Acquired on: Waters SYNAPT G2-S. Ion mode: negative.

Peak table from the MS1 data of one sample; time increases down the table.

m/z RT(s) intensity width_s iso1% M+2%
433.206 382 4.8e4 13 21 -
525.268 382 4.6e4 13 29 -
213.113 382 3.2e4 13 - -
273.170 382 9.7e3 17 - -
235.095 382 7.3e3 17 - -
246.074 382 7.3e3 24 25 -
455.188 382 7.1e3 17 - -
483.258 382 6.1e3 17 - -
425.179 382 5.8e3 32 34 75
610.252 382 5.4e3 12 - -
330.137 382 4.1e3 37 - -
412.141 382 4.0e3 25 - -
162.023 382 3.7e3 20 - -
267.122 382 3.4e3 49 - -
155.108 382 2.7e3 24 - -
459.149 382 2.1e3 20 - -
405.176 382 1.8e3 25 - -
195.102 382 1.6e3 20 - -
352.085 385 4.4e5 12 14 -
539.248 385 3.8e5 17 26 -
272.129 385 2.0e5 12 14 -
479.227 385 5.7e4 12 24 -
387.165 385 4.1e4 17 17 -
453.174 385 8.2e3 17 - -
391.195 385 6.3e3 25 - -
377.217 385 4.9e3 22 19 -
411.182 385 4.8e3 37 - -
547.214 385 4.1e3 33 - -
295.165 385 2.4e3 32 - -
499.177 385 2.0e3 29 - -
169.123 385 1.9e3 12 - -
276.126 385 1.8e3 29 - -
415.232 385 1.6e3 20 - -
346.168 385 1.6e3 37 - -
481.242 390 2.1e5 17 23 -
341.123 390 4.9e4 17 17 -
165.092 390 2.0e4 17 - -
549.230 390 1.2e4 29 - -
409.111 390 1.1e4 17 - -
183.103 390 9.6e3 25 - -
370.132 390 7.2e3 20 - -
269.138 390 7.0e3 17 - -
527.284 390 4.8e3 29 - -
233.079 390 2.5e3 12 - -
291.122 390 1.7e3 29 - -
385.168 394 3.6e4 17 - -
175.024 394 3.1e4 25 6 -
113.024 394 2.6e4 20 7 -
477.210 394 1.1e4 25 - -
366.100 394 6.8e3 32 22 -
624.336 394 4.5e3 12 - -
427.158 394 2.5e3 20 - -
403.195 394 2.2e3 45 - -
417.175 394 1.9e3 17 - -
411.237 394 1.7e3 32 - -
103.003 394 1.6e3 24 - -
343.138 398 1.4e5 12 15 -
369.172 398 1.0e5 15 18 5
411.200 398 9.6e4 15 19 33
464.299 398 2.7e4 15 30 -
429.210 398 2.5e4 15 25 -
389.180 398 2.4e4 15 17 -
411.125 398 2.2e4 12 21 -
167.107 398 2.1e4 15 11 -
327.143 398 2.0e4 29 - -
231.049 398 1.7e4 15 - -
709.265 398 1.3e4 15 - -
523.252 398 1.2e4 24 - -
429.175 398 1.0e4 15 - -
479.188 398 6.0e3 15 - -
413.179 398 4.5e3 49 26 -
331.139 398 2.6e3 20 - -
459.203 398 2.1e3 29 - -
465.246 402 1.5e4 17 - -
300.126 402 1.0e4 17 - -
270.112 402 9.2e3 29 - -
215.128 402 7.8e3 17 - -
643.366 402 6.5e3 12 - -
507.220 402 3.2e3 25 30 -
181.123 402 2.3e3 20 - -
237.111 402 2.2e3 15 - -
379.211 402 1.8e3 17 - -
483.183 402 1.7e3 20 - -
329.159 406 8.8e4 15 15 -
526.245 406 4.8e4 12 30 -
415.195 406 2.1e4 15 20 -
249.111 406 7.3e3 24 - -
397.146 406 6.6e3 12 - -
462.283 406 6.2e3 24 - -
532.310 406 4.6e3 24 - -
437.177 406 3.8e3 15 - -
391.232 406 2.5e3 15 - -
487.252 406 2.1e3 20 - -
435.221 410 4.7e4 20 - -
481.205 410 3.2e4 17 - -
427.195 410 2.1e4 20 25 -
225.112 410 1.3e4 37 - -
227.128 410 1.1e4 17 - -
271.154 410 9.7e3 17 - -
457.204 410 9.0e3 17 19 -
441.174 410 8.4e3 12 - -
467.262 410 8.4e3 13 - -
459.221 410 3.8e3 29 25 -
349.200 410 3.5e3 20 - -
441.138 410 3.1e3 29 - -
293.137 410 3.0e3 20 - -
515.283 410 1.6e3 37 - -
331.175 414 3.6e4 17 16 -
565.298 414 7.5e3 17 - -
302.142 414 3.9e3 20 - -
263.127 414 3.2e3 24 - -
419.190 414 2.7e3 17 - -
451.193 414 2.5e3 25 - -
333.154 414 2.3e3 12 - -
297.181 414 2.1e3 29 - -
611.340 414 1.9e3 29 - -
499.289 414 1.8e3 22 - -
330.137 414 1.7e3 17 - -
497.199 414 1.6e3 37 - -
367.157 419 1.4e6 13 18 -
463.231 419 2.4e4 17 27 -
567.314 419 2.3e4 20 32 -
429.174 419 2.3e4 17 22 -
461.236 419 1.3e4 17 - -
377.180 419 1.1e4 20 - -
416.216 419 5.4e3 29 - -
397.184 419 3.4e3 25 - -
497.274 419 3.2e3 17 - -
483.219 419 2.8e3 22 - -
495.219 419 2.3e3 25 - -
625.341 419 2.0e3 32 - -
401.216 419 1.9e3 22 - -
531.218 419 1.8e3 24 - -
311.167 419 1.8e3 52 - -
317.159 419 1.7e3 32 - -
511.288 422 4.9e4 20 - -
229.144 422 4.3e4 12 - -
528.260 422 3.1e4 20 34 8
469.224 422 2.3e4 17 - -
251.126 422 1.2e4 17 - -
627.371 422 1.2e4 17 38 -
550.242 422 5.5e3 20 29 -
448.305 422 4.6e3 17 25 -
211.133 422 2.7e3 20 - -
343.174 422 2.3e3 24 - -
232.059 422 2.2e3 20 - -
441.210 422 1.7e3 40 38 -
417.210 427 7.4e4 15 19 -
345.154 427 3.0e4 20 - -
391.195 427 1.8e4 15 - -
193.035 427 8.7e3 15 - -
439.193 427 8.1e3 15 20 -
413.140 427 7.6e3 24 - -
625.355 427 6.0e3 25 - -
169.123 427 4.7e3 33 - -
287.610 427 3.8e3 20 36 -
487.250 427 2.9e3 20 29 -
241.144 427 2.6e3 20 - -
465.247 431 1.1e6 12 23 -
533.234 431 6.0e4 15 26 -
378.100 431 3.4e4 17 - -
413.216 431 2.1e4 17 22 -
607.345 431 7.0e3 12 41 -
389.180 431 6.6e3 20 - -
425.179 431 3.3e3 20 - -
369.172 434 1.3e6 15 18 5
509.273 434 5.1e4 25 - -
471.239 434 2.4e4 15 29 -
455.226 434 1.3e4 12 24 -
238.076 434 5.0e3 28 32 -
439.157 434 3.5e3 29 - -
253.143 434 2.4e3 25 19 -
304.157 434 1.6e3 15 - -
511.252 439 1.1e4 20 - -
245.066 439 4.8e3 24 32 -
419.226 439 2.7e3 37 20 -
443.226 439 2.2e3 42 28 -
297.170 439 1.9e3 32 - -
446.289 442 6.2e4 20 - -
567.314 442 1.7e4 20 - -
499.288 442 5.7e3 20 - -
183.102 442 4.6e3 17 - -
427.213 442 4.5e3 17 - -
255.159 442 2.7e3 21 - -
515.281 442 2.4e3 28 - -
489.268 447 2.4e4 25 24 -
224.061 447 2.1e4 33 23 -
359.169 447 3.2e3 16 - -
225.061 447 3.2e3 25 26 -
471.258 447 2.1e3 20 38 -
351.162 447 1.9e3 33 23 -
611.376 447 1.8e3 32 - -
395.205 451 2.7e4 16 22 -
471.240 451 1.1e4 12 - -
243.159 451 4.9e3 21 - -
463.192 451 3.3e3 25 19 -
453.210 451 3.2e3 16 - -
459.258 451 2.9e3 20 - -
269.174 451 1.8e3 16 - -
383.204 451 1.6e3 12 - -
